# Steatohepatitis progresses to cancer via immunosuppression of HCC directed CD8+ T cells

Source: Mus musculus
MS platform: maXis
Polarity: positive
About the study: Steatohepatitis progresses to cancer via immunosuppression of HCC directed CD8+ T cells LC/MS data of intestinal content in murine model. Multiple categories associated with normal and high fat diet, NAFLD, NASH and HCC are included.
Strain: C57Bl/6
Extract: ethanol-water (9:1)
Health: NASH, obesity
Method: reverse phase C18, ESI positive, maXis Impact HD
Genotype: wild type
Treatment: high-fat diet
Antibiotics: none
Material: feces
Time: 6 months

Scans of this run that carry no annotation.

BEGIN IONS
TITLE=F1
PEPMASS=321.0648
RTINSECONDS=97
321.0633 100
312.0573 24
227.0450 10
313.0600 8
152.0229 8
170.0346 7
161.0226 7
140.9867 5
146.0173 5
147.0790 5
200.1415 4
231.0154 4
319.2380 4
246.0415 4
210.0428 4
129.1017 4
173.0894 4
237.0235 4
131.0197 4
163.0294 3
200.9863 3
235.1146 3
280.1015 3
197.0410 3
158.9943 3
183.8438 3
216.9812 3
270.1241 3
END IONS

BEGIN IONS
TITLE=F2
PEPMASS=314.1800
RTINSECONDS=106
314.1837 100
116.0699 18
312.1474 15
213.1217 14
129.0999 13
84.0795 10
255.1336 10
97.0319 10
290.8350 10
294.1466 9
197.1252 9
147.0752 8
258.1563 8
199.1041 8
307.1815 8
136.0586 7
152.0545 7
120.0692 7
312.2997 7
159.1104 7
217.1233 7
277.1096 7
84.0441 7
143.0043 7
297.8351 7
155.0865 7
236.1108 7
291.0401 7
END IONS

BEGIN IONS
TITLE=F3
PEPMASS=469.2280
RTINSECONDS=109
469.2299 100
217.0798 40
189.0883 34
126.0541 22
136.0762 22
467.2428 21
110.0728 21
272.0847 20
290.0947 18
144.0678 18
152.0528 18
186.0723 16
129.1031 15
460.7266 15
466.2311 14
157.0775 13
187.1034 13
361.1940 13
352.1848 13
413.1938 12
460.2279 12
466.6965 12
156.0714 12
190.0945 12
234.1423 12
467.1613 12
466.1911 11
235.1165 11
END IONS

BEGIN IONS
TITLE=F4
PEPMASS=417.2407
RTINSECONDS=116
129.1019 100
116.0707 73
229.1138 70
156.0790 62
415.1738 62
327.1729 58
213.1567 57
415.2275 54
147.1162 53
155.0808 52
201.1078 52
219.1327 52
85.0834 48
228.1302 47
173.1314 45
187.1040 45
84.0800 45
136.0749 41
415.7303 41
86.0941 41
183.1380 38
199.1059 38
210.1245 36
406.7235 36
84.0455 35
215.1368 35
173.0916 34
171.1380 34
END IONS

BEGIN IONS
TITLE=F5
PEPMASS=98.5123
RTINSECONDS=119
87.0048 100
96.0092 78
END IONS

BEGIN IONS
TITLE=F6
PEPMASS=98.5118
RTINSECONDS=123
87.0042 100
86.0055 53
96.0094 36
78.0133 32
95.9910 19
88.0244 17
END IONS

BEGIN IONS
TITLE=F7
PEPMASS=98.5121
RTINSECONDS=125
98.5125 100
96.0094 22
87.0022 17
89.5056 11
78.5207 9
END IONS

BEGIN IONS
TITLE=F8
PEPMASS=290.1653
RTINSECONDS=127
290.1657 100
120.0801 88
166.0846 58
239.1486 42
267.1649 27
256.1749 18
281.1593 11
253.1147 9
185.1019 9
207.1332 7
256.1386 7
129.0995 6
194.1293 6
287.1820 6
121.0835 6
240.1526 5
167.0872 5
86.0962 5
258.1556 5
245.1711 4
159.0771 4
257.1826 3
112.0853 3
146.0610 3
208.1194 3
235.1096 3
270.1487 3
116.0713 3
END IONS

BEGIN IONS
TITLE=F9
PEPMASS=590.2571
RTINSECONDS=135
590.2557 100
303.1443 37
588.3010 20
110.0697 17
425.1715 14
270.1070 11
397.1837 9
290.1137 8
587.2650 8
187.1102 8
199.0736 7
217.1076 7
209.1029 7
574.2520 7
171.1149 6
304.1479 6
490.1911 6
213.0906 6
588.7515 6
136.0659 6
285.1266 6
398.1985 6
442.2657 6
120.0824 5
467.7141 5
159.0713 5
143.1168 5
211.1129 5
END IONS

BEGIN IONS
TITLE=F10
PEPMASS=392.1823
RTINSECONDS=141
392.1810 100
245.1154 50
120.0785 37
116.0687 25
86.0990 22
101.0726 20
129.1023 20
127.0850 18
84.0466 17
130.0665 17
246.1040 17
226.1483 16
374.1743 14
300.1132 14
259.1422 13
91.0534 13
183.1440 13
216.0927 13
217.0957 13
390.1722 13
279.1443 12
350.1787 12
104.0577 12
159.0921 12
321.7063 12
166.0838 11
373.1920 10
251.1490 10
END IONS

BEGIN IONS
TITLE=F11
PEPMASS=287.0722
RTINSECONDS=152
287.0719 100
269.1882 17
285.1426 17
277.1259 16
269.1611 14
285.1222 13
169.1018 12
268.0499 12
281.1755 11
82.0662 10
156.0442 10
188.1199 9
120.0604 9
191.1068 9
242.8507 9
260.1964 9
274.1277 9
85.0504 8
228.0543 8
252.0915 8
266.0051 8
157.1006 8
175.0995 8
197.1261 8
238.0524 8
251.1242 8
204.0546 8
213.1229 8
END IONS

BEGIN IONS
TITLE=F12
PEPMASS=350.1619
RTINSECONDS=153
350.1622 100
212.1091 19
86.0975 15
129.1004 14
332.1476 14
259.0922 11
132.0113 10
348.2404 9
168.0681 8
236.1381 8
348.1677 8
230.1145 8
288.1784 7
321.9560 7
272.1644 7
155.1292 6
229.1466 6
289.1118 6
100.0290 6
191.0247 6
249.1527 6
287.1269 6
116.0741 6
172.1019 6
334.6947 6
133.0833 6
296.6873 6
170.1203 5
END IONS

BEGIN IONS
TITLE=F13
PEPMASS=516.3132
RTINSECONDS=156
516.3128 100
417.2448 12
86.0960 6
418.2499 4
257.1588 3
253.1666 3
514.2833 3
514.7810 3
370.2387 2
104.0554 2
513.2589 2
175.1107 2
211.1418 2
215.1390 2
256.1289 2
225.1238 2
129.1003 1
399.2385 1
173.0912 1
514.2174 1
120.0719 1
195.1122 1
102.0571 1
133.0617 1
287.1471 1
509.2444 1
514.6788 1
136.0793 1
END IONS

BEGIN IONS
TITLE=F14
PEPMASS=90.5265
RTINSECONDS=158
79.0192 100
88.0248 51
87.0063 38
88.5214 11
85.5177 11
90.5232 8
88.8420 6
END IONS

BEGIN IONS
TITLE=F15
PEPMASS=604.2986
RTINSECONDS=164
604.2971 100
129.1040 35
602.3187 29
601.3761 28
472.2004 25
136.0776 23
337.1422 21
213.0865 21
227.0989 19
130.0535 18
326.1732 18
201.0674 17
213.1255 17
539.7836 17
440.2431 16
186.1222 15
116.0695 15
576.7673 14
86.0979 14
197.1187 13
260.1621 13
261.1178 13
293.3481 13
169.0959 13
577.9222 13
169.1327 13
521.2718 13
104.0518 12
END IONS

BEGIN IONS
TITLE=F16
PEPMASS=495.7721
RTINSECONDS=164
495.7743 100
86.0985 22
494.2444 21
136.0773 18
120.0811 16
84.0455 16
286.1846 14
226.1243 13
184.0782 13
197.1312 13
493.2598 13
116.0679 12
120.0666 12
169.0980 12
284.1333 12
200.1023 11
129.1061 11
205.0983 11
493.5988 11
356.1350 10
447.2612 10
84.0792 9
301.1367 9
441.1756 9
418.2362 9
360.1021 8
110.0669 8
217.0868 8
END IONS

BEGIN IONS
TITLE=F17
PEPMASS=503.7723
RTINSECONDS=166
503.7749 100
136.0750 73
120.0805 50
86.0980 47
129.0997 46
171.1118 46
501.2669 43
502.2396 38
199.1398 38
337.1858 33
299.1143 29
240.1321 28
84.0830 27
229.1025 27
377.1887 26
133.0848 25
202.1282 24
215.1472 24
500.8098 24
227.1342 23
371.1820 23
215.1212 22
159.0918 22
296.1456 22
301.1274 21
141.0973 21
147.0728 21
432.1710 21
END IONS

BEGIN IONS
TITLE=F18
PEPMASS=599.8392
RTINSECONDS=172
599.8389 100
86.0976 32
129.0995 25
155.0829 19
211.1456 18
209.1277 18
597.3062 18
183.1452 17
551.2105 16
188.0732 16
197.1233 16
127.0849 15
120.0798 15
240.1412 14
116.0687 14
216.0970 14
361.2359 13
248.1122 13
311.2515 13
597.8157 13
213.1190 12
141.1024 12
598.2733 12
342.1647 12
428.2223 12
143.1174 12
413.1966 12
567.9441 12
END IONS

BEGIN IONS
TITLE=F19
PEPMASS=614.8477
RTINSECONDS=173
612.3132 100
129.0999 96
86.0949 82
611.7723 74
136.0786 61
197.1284 54
611.3106 51
329.1436 50
613.3394 50
612.9693 49
563.7973 48
120.0798 47
201.1235 47
492.2914 47
602.3004 47
302.2222 43
583.7641 43
586.3394 43
169.1324 42
212.1032 40
342.1957 40
612.7968 40
527.1646 39
611.5293 38
376.1778 37
156.0848 35
294.1810 35
561.2708 35
END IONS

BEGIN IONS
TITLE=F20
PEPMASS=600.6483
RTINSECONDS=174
598.3291 100
600.6525 87
598.8239 73
120.0810 67
371.2287 58
169.0982 55
86.0981 32
510.2913 32
397.2079 30
141.1013 29
136.0764 24
129.1012 22
379.2190 21
226.1185 20
282.1850 20
597.7942 19
358.1623 18
147.0772 17
372.2306 17
201.1229 16
258.1046 15
277.1530 15
203.1359 14
598.9960 14
235.1110 14
229.1159 14
157.1313 14
511.3023 14
END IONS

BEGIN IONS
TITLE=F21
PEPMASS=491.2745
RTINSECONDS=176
491.2791 100
145.0608 79
86.0974 53
129.1018 49
489.2146 38
84.0436 27
213.1189 20
187.1078 20
231.1195 19
238.1149 19
344.1747 19
229.1483 17
425.0482 17
104.0509 16
159.0847 16
431.2401 16
382.2528 15
485.4905 15
336.1090 15
489.2751 15
120.0800 14
488.2115 14
270.1132 13
361.1875 13
136.0785 13
166.0679 12
201.1228 12
376.7000 12
END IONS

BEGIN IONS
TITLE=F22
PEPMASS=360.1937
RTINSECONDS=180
229.1555 100
360.1985 89
227.1736 56
199.1761 30
86.0958 27
132.1021 23
104.0529 20
201.0996 17
342.2019 15
358.2648 14
297.1258 11
183.1135 11
358.2284 11
186.1254 10
201.1230 10
340.6945 9
349.6760 9
269.1795 9
307.1650 9
105.0513 8
193.1326 8
329.1206 8
119.0594 8
140.0721 8
227.2196 8
236.1374 8
185.0667 8
345.2023 8
END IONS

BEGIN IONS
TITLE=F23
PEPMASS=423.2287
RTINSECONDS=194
303.1684 100
180.1001 93
86.0967 21
377.1388 13
168.1362 13
196.0585 10
310.1700 10
181.1029 10
124.0775 10
304.1742 9
196.1281 8
298.1076 8
408.2137 8
254.0741 7
218.0498 7
359.1096 6
104.0524 6
420.6904 6
201.1258 5
215.1390 5
121.0885 5
255.2202 5
333.1789 5
421.1893 5
197.0673 4
334.1970 4
223.1022 4
245.0651 4
END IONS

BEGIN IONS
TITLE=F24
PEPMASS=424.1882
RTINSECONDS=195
303.1688 100
180.1008 74
304.1708 14
299.1220 5
408.2105 5
181.1060 5
196.1379 5
124.0755 5
341.1147 5
110.0707 4
421.9485 4
402.1862 4
168.1359 4
98.1265 4
310.1741 4
116.0703 4
121.0860 4
359.1315 4
109.0633 3
196.0629 3
325.1970 3
128.0613 3
181.1325 3
377.4330 3
303.0730 3
382.2361 3
183.1152 3
213.0725 3
END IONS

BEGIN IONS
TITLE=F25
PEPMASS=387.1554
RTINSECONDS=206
180.0980 100
305.1817 31
385.2119 26
373.1169 24
261.1334 23
181.1037 23
273.1266 20
324.1373 20
347.1089 19
213.1237 19
323.1261 19
343.2548 16
369.6832 16
177.1607 16
350.2096 16
385.2707 16
205.0845 15
246.0832 15
341.0780 15
354.1549 15
134.1009 14
303.0664 14
125.1004 13
283.0856 13
342.2122 13
160.0927 13
351.1216 13
380.8364 13
END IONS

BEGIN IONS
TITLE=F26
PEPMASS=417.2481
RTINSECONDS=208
415.2358 100
213.1615 82
321.1765 82
102.0536 78
227.0994 77
256.1344 74
333.2012 71
406.7054 69
267.0608 66
395.2207 60
143.0660 58
158.1012 58
309.2183 58
345.0864 58
126.1338 57
402.2297 57
412.2460 57
205.0145 54
399.2007 54
122.0238 52
131.0968 52
403.1578 52
235.1179 49
405.1978 49
197.1616 48
395.1463 48
86.0989 46
311.2080 46
END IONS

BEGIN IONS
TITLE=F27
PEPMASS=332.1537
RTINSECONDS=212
332.1579 100
236.1344 24
185.0616 21
249.1651 18
130.0607 16
252.9691 15
262.1482 15
291.1166 15
191.1119 15
282.1396 15
288.1675 14
153.0904 14
171.1004 14
288.9672 14
235.0667 13
287.1124 13
172.1103 12
185.1054 12
226.1142 12
144.0739 12
181.1023 12
237.1665 12
296.2285 12
117.0714 11
125.0606 11
179.1026 11
244.0163 11
271.0858 11
END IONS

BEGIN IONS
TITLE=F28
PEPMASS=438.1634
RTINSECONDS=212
438.1626 100
420.1525 30
86.0996 26
229.1544 25
183.1477 19
323.1026 18
326.2069 18
327.2155 16
387.2480 14
125.0271 13
211.1383 13
322.2115 13
373.2329 13
183.1232 12
255.1046 12
337.1716 12
157.0973 10
161.0974 10
237.0828 10
421.1511 10
129.1012 10
248.0184 10
436.0088 10
226.1222 10
428.1713 10
436.1391 10
310.0966 10
253.0909 9
END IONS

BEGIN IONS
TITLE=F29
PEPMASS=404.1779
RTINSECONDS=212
404.1787 100
289.1143 18
371.2584 12
229.1543 10
307.1334 9
369.2445 9
271.1064 9
155.0904 9
273.1234 9
358.1810 8
116.0710 8
386.1705 8
288.1104 8
274.1267 8
400.2093 8
402.1847 8
336.2070 7
338.1695 7
149.0201 7
175.0470 7
342.1754 7
163.0052 7
250.0691 7
387.2523 6
197.1329 6
327.1538 6
217.1186 6
261.1190 6
END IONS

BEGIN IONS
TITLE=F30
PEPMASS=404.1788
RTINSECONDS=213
404.1786 100
289.1119 30
120.0807 22
121.0993 13
367.3991 13
138.0488 12
245.1046 12
402.2100 12
385.2005 10
387.1580 10
386.1565 10
215.0108 10
339.1443 10
358.1660 9
389.8257 9
277.1143 9
386.1910 9
325.1963 8
385.6950 8
394.6656 8
151.1165 8
161.0972 8
209.0965 8
344.3925 8
366.1225 8
374.8947 8
230.1526 8
371.2292 8
END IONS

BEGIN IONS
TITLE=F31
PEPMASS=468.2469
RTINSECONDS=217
468.2476 100
344.1714 75
120.0795 19
285.1573 17
271.1405 15
86.0999 15
211.1247 14
343.1578 14
360.2374 14
129.1008 13
191.1069 11
226.1199 11
345.1812 11
352.2254 11
268.1835 9
254.1456 9
116.0719 9
171.0604 9
272.1478 9
349.1500 8
386.1429 8
316.0283 8
350.2202 8
386.6643 8
465.1669 8
118.0838 8
404.2618 8
417.1888 8
END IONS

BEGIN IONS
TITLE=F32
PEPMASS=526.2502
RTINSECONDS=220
150.0573 100
133.0319 20
279.2290 10
523.3554 9
104.0528 8
523.2821 7
130.0517 5
521.0801 5
227.1759 5
520.3077 5
453.2260 5
159.0901 4
363.6540 4
455.2483 4
252.9962 4
431.2231 4
120.0779 4
397.2260 4
456.7778 4
482.2703 4
110.0746 4
170.0897 4
252.0911 4
356.1370 4
370.2044 4
473.3634 4
523.8994 4
102.0545 4
END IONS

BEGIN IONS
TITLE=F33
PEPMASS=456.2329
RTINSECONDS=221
116.0691 100
341.1673 27
454.2289 13
313.1718 12
389.2639 11
439.2323 10
424.4150 9
429.1548 9
454.0867 9
367.2186 9
86.0943 9
231.1135 9
334.0693 9
408.1313 9
326.1145 8
205.0727 8
243.0803 8
183.1496 8
215.0661 8
189.0098 7
225.0842 7
414.2316 7
218.0892 7
401.6844 7
159.0749 7
327.1429 7
447.2377 7
107.0829 6
END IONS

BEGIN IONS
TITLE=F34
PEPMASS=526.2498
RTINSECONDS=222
150.0567 100
133.0316 32
279.2286 26
104.0522 9
428.2862 9
151.0596 8
106.0481 8
168.0642 7
120.0798 6
397.1782 6
169.1317 6
409.2854 6
203.0930 6
518.2446 5
261.1981 5
134.0283 5
238.1105 5
481.2419 4
326.1606 4
394.1598 4
435.0241 4
504.0499 4
139.0432 4
512.2456 4
524.3578 4
89.0394 4
283.1622 4
482.2220 4
END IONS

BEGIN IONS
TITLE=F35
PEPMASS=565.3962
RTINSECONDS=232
565.3951 100
563.3354 15
541.1577 12
299.1408 11
129.1033 10
258.1088 10
507.1868 10
495.2385 9
563.2488 8
141.1063 8
562.2587 8
321.1829 8
193.0842 7
542.2198 7
116.0732 7
539.3183 7
130.0486 7
471.2922 7
525.2795 7
562.7333 7
144.0914 6
221.1083 6
448.2049 6
528.4797 6
313.1537 6
470.3421 6
488.2178 6
563.2804 6
END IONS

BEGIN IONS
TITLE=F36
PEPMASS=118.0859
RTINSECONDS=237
118.0841 100
98.9772 13
115.0545 10
103.9568 5
END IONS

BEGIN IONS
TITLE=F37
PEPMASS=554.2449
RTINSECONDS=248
554.2446 100
536.2338 19
213.1271 13
315.2036 13
326.1612 12
457.1721 12
507.6011 12
241.1055 12
324.1299 11
336.0688 11
288.0841 10
306.1410 10
538.2104 10
520.2668 9
150.0575 9
382.1100 9
401.1561 9
537.2425 9
419.0329 9
455.2089 9
167.1140 8
483.1532 8
155.0925 8
179.1113 8
443.9680 8
552.3919 8
291.1768 8
295.2123 8
END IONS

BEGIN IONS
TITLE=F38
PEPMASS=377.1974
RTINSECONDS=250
277.2135 100
295.2243 75
151.1093 41
99.0810 35
296.2273 26
179.1412 26
180.1451 18
163.1096 17
357.2657 17
133.1023 16
167.0707 15
375.1628 15
121.1059 14
141.1297 13
95.0847 12
135.1140 12
278.2181 12
359.2144 12
209.1219 11
161.9228 11
359.6809 11
189.1073 10
164.1183 10
343.2406 10
370.0606 10
121.0637 10
151.0683 10
210.1148 10
END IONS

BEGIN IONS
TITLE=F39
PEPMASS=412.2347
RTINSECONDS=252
279.2306 100
295.2215 33
280.2355 25
412.2327 23
277.2152 22
395.2328 11
95.0850 10
135.1142 10
261.2231 9
279.1872 9
161.1350 8
109.1036 8
360.1797 8
296.2307 8
367.6608 8
235.1649 7
410.2513 7
81.0710 7
317.2092 7
377.2181 7
173.1309 7
189.1092 7
359.1868 7
164.0538 6
179.1445 6
406.0632 6
79.0535 6
151.1080 6
END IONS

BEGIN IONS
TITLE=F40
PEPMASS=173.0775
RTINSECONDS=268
173.0768 100
131.9296 20
165.0674 14
150.0148 9
149.9603 8
132.0063 7
167.0217 7
123.0217 6
152.1039 5
END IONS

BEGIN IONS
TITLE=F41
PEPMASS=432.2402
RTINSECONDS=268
432.2379 100
430.2283 34
333.2004 23
414.2295 22
336.2187 21
293.2084 17
353.2280 16
351.2096 16
417.3410 15
212.1056 15
430.2981 15
281.2289 14
333.2444 14
430.1863 14
165.0874 13
239.8417 12
209.0230 12
315.1967 12
414.2798 12
417.2449 11
102.0942 11
179.1059 11
181.1368 11
195.0954 10
258.1160 10
402.1232 10
133.0984 10
144.0735 10
END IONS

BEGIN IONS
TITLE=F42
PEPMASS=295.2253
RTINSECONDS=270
277.2138 100
241.1255 98
232.1244 97
223.1095 93
253.1343 91
262.1368 75
168.0862 66
81.0711 52
164.1998 52
189.0402 51
123.1159 49
84.0826 48
295.2284 44
250.1260 43
169.9705 41
204.1081 41
103.0493 40
115.0429 39
278.2248 39
244.1245 38
194.9316 36
247.2012 36
259.1363 36
79.0530 35
149.1283 34
163.1109 34
233.1322 34
242.1163 34
END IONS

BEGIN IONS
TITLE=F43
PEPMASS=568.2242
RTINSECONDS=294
545.2081 100
527.1998 62
411.2210 37
429.2304 31
393.2094 19
447.2411 19
546.2089 19
528.1977 16
373.2729 14
509.1880 13
412.2230 12
529.1969 12
394.2186 10
465.2560 10
430.2337 9
547.2081 8
355.2627 8
255.0897 7
203.0564 6
431.2482 5
565.2892 5
409.1938 5
296.7412 5
491.1752 5
448.2373 4
304.1390 4
395.2119 4
497.1347 4
END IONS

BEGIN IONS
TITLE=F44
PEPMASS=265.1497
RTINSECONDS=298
164.0770 100
233.1298 97
236.1349 89
241.1224 81
93.1114 77
225.0457 71
254.1526 68
173.0900 65
263.1580 63
231.1191 60
210.1228 58
250.1311 56
119.0893 55
155.1036 55
190.0957 55
91.0530 50
209.1080 48
95.0859 47
101.0248 47
162.9962 47
215.0486 47
134.1024 45
189.0423 45
206.1119 45
223.1184 45
193.1049 42
247.1477 42
189.1216 40
END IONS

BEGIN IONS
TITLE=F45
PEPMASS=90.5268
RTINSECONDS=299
88.0232 100
87.0034 55
79.0212 32
79.0836 11
END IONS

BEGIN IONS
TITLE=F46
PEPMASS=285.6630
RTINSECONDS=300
224.1242 100
242.1343 99
260.1450 82
263.1527 78
233.1292 76
272.1537 55
251.1414 54
215.1155 52
214.1132 37
223.1185 35
81.0716 33
241.8228 32
206.1158 26
241.1293 25
254.1409 24
95.0851 24
197.1050 24
231.0908 23
190.0949 22
252.1426 21
283.1584 21
160.0871 18
138.0629 17
197.0365 16
272.1066 16
242.2798 15
281.1581 15
242.1020 15
END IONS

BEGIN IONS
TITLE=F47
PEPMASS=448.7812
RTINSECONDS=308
437.2724 100
419.2616 70
373.2746 65
410.2580 63
355.2634 56
428.2683 52
437.7756 48
447.2415 45
401.2509 44
391.2838 33
410.7574 30
419.7644 28
428.7697 25
392.2465 23
401.7510 22
429.2310 17
356.2623 17
438.2744 15
374.2766 13
413.3035 13
392.7512 13
429.2691 12
420.2623 11
411.2589 11
431.3168 10
446.2734 10
393.2524 10
402.2557 10
END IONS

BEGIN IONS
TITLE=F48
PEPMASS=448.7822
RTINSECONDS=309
353.2446 100
389.2706 45
371.2564 37
355.2661 30
335.2372 28
354.2492 24
271.1665 23
447.2426 21
429.2295 18
245.1577 17
373.2760 16
445.2216 16
437.2711 15
390.2700 12
427.2617 12
427.2154 11
392.2459 11
401.7562 11
409.2484 11
227.1463 10
209.1316 10
185.1289 9
372.2621 9
410.2561 9
235.1431 9
411.2158 9
143.0821 8
159.1134 8
END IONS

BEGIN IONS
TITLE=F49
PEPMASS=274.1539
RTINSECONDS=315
233.1291 100
224.1255 74
215.1178 67
263.1497 51
206.1129 49
223.1090 31
256.2361 29
272.1551 29
113.9606 27
171.0812 27
115.0057 25
265.2524 25
164.0758 24
249.0786 24
175.1078 23
180.0822 23
206.2524 23
144.0816 22
192.0873 22
262.1384 21
201.1649 20
202.0791 20
236.1304 20
251.1279 20
133.0327 19
206.0766 19
105.9713 18
250.1242 18
END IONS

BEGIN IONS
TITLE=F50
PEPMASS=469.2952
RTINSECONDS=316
446.2780 100
447.2411 76
437.2724 49
429.2306 46
446.7802 37
437.7751 29
355.2606 23
448.2439 20
411.2223 18
431.2762 17
448.7817 16
447.2818 14
457.7846 12
373.2692 10
465.2534 10
430.2354 9
410.2566 6
356.2638 6
438.2797 6
449.2574 5
337.2509 5
428.7753 5
195.1411 5
458.2912 5
135.1179 5
419.2666 5
159.1177 5
428.2741 4
END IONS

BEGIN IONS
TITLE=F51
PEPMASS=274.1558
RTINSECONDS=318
224.1249 100
215.1196 77
233.1258 75
274.1538 71
206.1139 59
263.1516 53
197.1063 45
242.1318 42
256.1594 41
195.1381 36
121.0930 32
251.1416 31
227.1023 27
196.1560 26
189.0781 25
152.1511 23
254.1452 23
109.1031 23
125.0955 23
236.1262 23
131.9743 22
214.1142 22
244.1198 22
270.1874 22
154.9860 21
168.1412 21
232.1142 21
85.0680 20
END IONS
